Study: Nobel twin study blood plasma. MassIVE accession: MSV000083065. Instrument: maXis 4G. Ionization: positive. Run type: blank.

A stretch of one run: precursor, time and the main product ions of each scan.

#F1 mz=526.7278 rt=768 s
Vs (over 50%): 190.903
M (5 to 20%): 132.983 157.033 191.909 209.095 215.896 223.206 239.155 313.961 507.339

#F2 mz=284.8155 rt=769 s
Vs (over 50%): 261.894
S (20 to 50%): 215.883 238.882 243.887 279.904 283.269
M (5 to 20%): 81.069 168.137 183.982 271.185

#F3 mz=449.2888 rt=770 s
Vs (over 50%): 449.290
M (5 to 20%): 148.051 149.024 216.922 254.822 284.818 447.344 447.387
W (up to 5%): 85.102 181.086

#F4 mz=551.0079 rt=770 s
Vs (over 50%): 536.998
S (20 to 50%): 167.937 203.104 268.003 323.872 381.314 488.705 527.997 538.005 538.497

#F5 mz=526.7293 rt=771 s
Vs (over 50%): 190.903
S (20 to 50%): 283.269
M (5 to 20%): 153.014 159.009 181.056 245.004 300.975 459.253 505.391 523.862

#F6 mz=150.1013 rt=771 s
Vs (over 50%): 116.972 150.103
S (20 to 50%): 118.968 122.098 135.072
M (5 to 20%): 110.072 121.967 132.012 132.053 134.067

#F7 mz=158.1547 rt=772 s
Vs (over 50%): 158.156
S (20 to 50%): 90.976
M (5 to 20%): 94.026 106.992 115.957 117.962 133.973 148.959 151.977 153.986

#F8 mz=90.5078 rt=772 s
Vs (over 50%): 88.005
S (20 to 50%): 80.928 84.000

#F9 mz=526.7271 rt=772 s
Vs (over 50%): 190.901
S (20 to 50%): 111.068 208.909
M (5 to 20%): 83.085 192.908 215.070 284.279 301.135 368.066 505.299

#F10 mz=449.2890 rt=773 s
Vs (over 50%): 449.288
M (5 to 20%): 90.978 160.086 225.043 277.113 284.824 342.776 343.011 389.306 447.346

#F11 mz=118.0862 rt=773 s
Vs (over 50%): 118.086
M (5 to 20%): 89.965

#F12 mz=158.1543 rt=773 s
Vs (over 50%): 158.156
M (5 to 20%): 79.112 90.960 90.978 103.093 113.072 115.967 116.970 131.052 133.972

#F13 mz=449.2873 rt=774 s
Vs (over 50%): 449.289
M (5 to 20%): 112.048 151.118 173.019 225.050 239.161 242.849 249.113 429.098 438.729

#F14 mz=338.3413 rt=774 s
Vs (over 50%): 111.119 114.091 148.110 164.154 266.101 299.071 312.176 321.309
S (20 to 50%): 109.027 177.050

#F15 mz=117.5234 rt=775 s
Vs (over 50%): 98.963

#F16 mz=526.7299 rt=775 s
Vs (over 50%): 190.902
S (20 to 50%): 191.905
M (5 to 20%): 184.888 187.070 208.908 223.071 225.062 258.790 271.117 460.981

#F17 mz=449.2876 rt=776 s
Vs (over 50%): 449.289
M (5 to 20%): 149.111 156.075 211.052 215.090 259.157 287.994 361.045 400.728 413.378

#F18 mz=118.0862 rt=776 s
Vs (over 50%): 118.086
M (5 to 20%): 116.971 117.960 118.143

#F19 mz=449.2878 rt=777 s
Vs (over 50%): 449.288
M (5 to 20%): 113.059 120.973 140.904 211.010 231.070 292.045 361.022 445.369 447.351

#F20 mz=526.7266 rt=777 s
Vs (over 50%): 190.901
S (20 to 50%): 83.086 158.964 191.029 208.917 209.907
M (5 to 20%): 195.113 213.133 444.794 524.592

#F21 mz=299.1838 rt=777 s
Vs (over 50%): 299.185
M (5 to 20%): 111.119 151.079 181.094 211.982 227.946 233.978 239.199 275.929 279.237

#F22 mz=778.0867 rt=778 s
Vs (over 50%): 693.990 736.048
S (20 to 50%): 778.087
M (5 to 20%): 80.948 107.969 190.901 299.061 357.957 429.954 694.993

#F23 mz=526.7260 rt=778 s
Vs (over 50%): 190.905
S (20 to 50%): 191.903 208.915 524.242
M (5 to 20%): 119.086 153.008 217.060 223.013 287.885 310.158

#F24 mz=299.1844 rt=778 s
Vs (over 50%): 299.185
M (5 to 20%): 143.072 156.065 173.057 197.012 279.234 281.150
W (up to 5%): 95.052 127.111 158.975

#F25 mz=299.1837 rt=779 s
Vs (over 50%): 299.183
M (5 to 20%): 116.970 149.139 198.065 211.064 212.880 230.132 239.996 251.901 255.134

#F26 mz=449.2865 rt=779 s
Vs (over 50%): 449.285
M (5 to 20%): 123.081 162.904 184.893 190.902 281.842 284.815 370.763 370.825 380.110

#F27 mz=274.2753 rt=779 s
Vs (over 50%): 274.276
M (5 to 20%): 111.109 131.072 158.068 181.924 226.016 230.194 246.094 257.998 258.079

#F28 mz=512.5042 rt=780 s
Vs (over 50%): 256.264 512.510
S (20 to 50%): 283.267 284.263
M (5 to 20%): 123.081 228.232 274.278 356.922 359.361 509.251

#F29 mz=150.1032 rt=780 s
Vs (over 50%): 150.101
S (20 to 50%): 118.968
M (5 to 20%): 109.037 116.972 122.096 123.091 124.060 133.040 133.075

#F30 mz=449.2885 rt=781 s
Vs (over 50%): 449.286
M (5 to 20%): 94.077 170.790 184.892 223.066 280.952 282.819 390.274 405.141 447.270

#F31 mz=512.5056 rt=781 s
Vs (over 50%): 512.508
S (20 to 50%): 256.262
M (5 to 20%): 190.899 257.263 283.264 284.265
W (up to 5%): 311.294 382.187 489.479 509.275

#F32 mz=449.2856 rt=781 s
Vs (over 50%): 449.286
M (5 to 20%): 85.101 136.042 171.014 185.114 190.910 220.907 267.819 284.821 447.261

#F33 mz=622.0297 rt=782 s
Vs (over 50%): 622.029
M (5 to 20%): 540.008
W (up to 5%): 80.948 127.990 190.903 229.921 235.166 284.818 373.960 477.976

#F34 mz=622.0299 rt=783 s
Vs (over 50%): 622.029
M (5 to 20%): 477.989 540.010
W (up to 5%): 227.923 247.938 284.812 290.835 290.926 331.954 393.974

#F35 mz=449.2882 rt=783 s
Vs (over 50%): 449.290
M (5 to 20%): 80.948 126.069 149.041 152.971 199.092 214.120 227.059 303.262 447.072

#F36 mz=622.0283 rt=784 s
Vs (over 50%): 622.029
M (5 to 20%): 540.016
W (up to 5%): 190.906 227.926 245.932 284.816 289.941 342.778 477.993 620.438

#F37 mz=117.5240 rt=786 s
Vs (over 50%): 75.057
S (20 to 50%): 76.930

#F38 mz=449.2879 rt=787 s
Vs (over 50%): 449.284
M (5 to 20%): 143.083 169.046 189.012 223.060 273.029 279.149 322.792 443.756 447.040

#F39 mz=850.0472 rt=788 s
Vs (over 50%): 808.002
S (20 to 50%): 850.047
M (5 to 20%): 675.982 809.000
W (up to 5%): 299.927 372.099 807.845

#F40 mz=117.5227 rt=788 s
Vs (over 50%): 98.961 100.075

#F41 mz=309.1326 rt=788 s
Vs (over 50%): 309.131
S (20 to 50%): 140.901 291.198
M (5 to 20%): 80.947 82.946 108.052 159.963 171.020 221.185 275.092

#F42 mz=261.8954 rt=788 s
Vs (over 50%): 80.947 98.961 147.087 149.116 216.977 219.039 234.124 238.004 239.884 253.901

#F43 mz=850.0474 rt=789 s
Vs (over 50%): 808.002
S (20 to 50%): 850.044
M (5 to 20%): 809.004
W (up to 5%): 245.937 254.970 319.939 371.102

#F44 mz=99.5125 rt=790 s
Vs (over 50%): 88.008 97.009
S (20 to 50%): 89.003 98.005

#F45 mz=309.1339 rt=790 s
Vs (over 50%): 309.131
M (5 to 20%): 82.947 83.083 85.067 117.038 153.013 185.061 244.979 261.983 262.973

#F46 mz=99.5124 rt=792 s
Vs (over 50%): 88.005 97.009
M (5 to 20%): 76.934 83.049 90.048 96.011

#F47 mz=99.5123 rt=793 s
Vs (over 50%): 88.004 97.011
S (20 to 50%): 78.998
M (5 to 20%): 87.003 90.009

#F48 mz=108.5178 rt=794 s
Vs (over 50%): 88.007 97.010

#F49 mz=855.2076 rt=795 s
Vs (over 50%): 855.198
S (20 to 50%): 299.068 356.070 371.098 372.095 373.093 446.118 808.998
M (5 to 20%): 207.037 248.920

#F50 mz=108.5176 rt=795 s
Vs (over 50%): 90.904 98.014 106.016

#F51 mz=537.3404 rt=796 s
Vs (over 50%): 537.341
W (up to 5%): 121.014 162.906 183.100 185.113 239.913 256.265 266.998 280.841 282.288

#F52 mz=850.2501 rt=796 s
Vs (over 50%): 355.071 371.103 808.004
S (20 to 50%): 285.009 299.062 356.071 359.030 372.103 373.099 445.121

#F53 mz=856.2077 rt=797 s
Vs (over 50%): 856.207
M (5 to 20%): 281.048 283.046 299.059 355.071 356.064 357.068 371.105 373.097 374.104

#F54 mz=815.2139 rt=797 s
Vs (over 50%): 299.061 355.071
S (20 to 50%): 239.094 356.071
M (5 to 20%): 149.046 266.999 300.063 359.029 429.089 503.106

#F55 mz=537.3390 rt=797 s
Vs (over 50%): 537.339
M (5 to 20%): 162.908 282.282
W (up to 5%): 171.060 223.069 241.144 370.088 376.820 428.721 535.320

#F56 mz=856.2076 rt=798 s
Vs (over 50%): 856.205
M (5 to 20%): 225.044 285.012 299.065 301.060 355.069 356.072 357.067 371.101 373.101

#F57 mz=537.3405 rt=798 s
Vs (over 50%): 537.341
M (5 to 20%): 225.043 282.280
W (up to 5%): 119.084 182.879 251.967 285.009 373.013 497.239 535.325

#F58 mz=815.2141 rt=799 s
Vs (over 50%): 355.070
S (20 to 50%): 239.095 285.012 299.063 356.074 357.069
M (5 to 20%): 221.087 225.043 281.052 503.113

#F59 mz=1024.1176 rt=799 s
Vs (over 50%): 855.207 856.213 857.213
S (20 to 50%): 858.197
M (5 to 20%): 639.342 762.994 842.141 855.474 859.196 859.258

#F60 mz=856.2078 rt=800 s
Vs (over 50%): 856.207
S (20 to 50%): 356.075
M (5 to 20%): 281.052 283.044 285.012 355.071 357.070 371.108 372.101 373.101
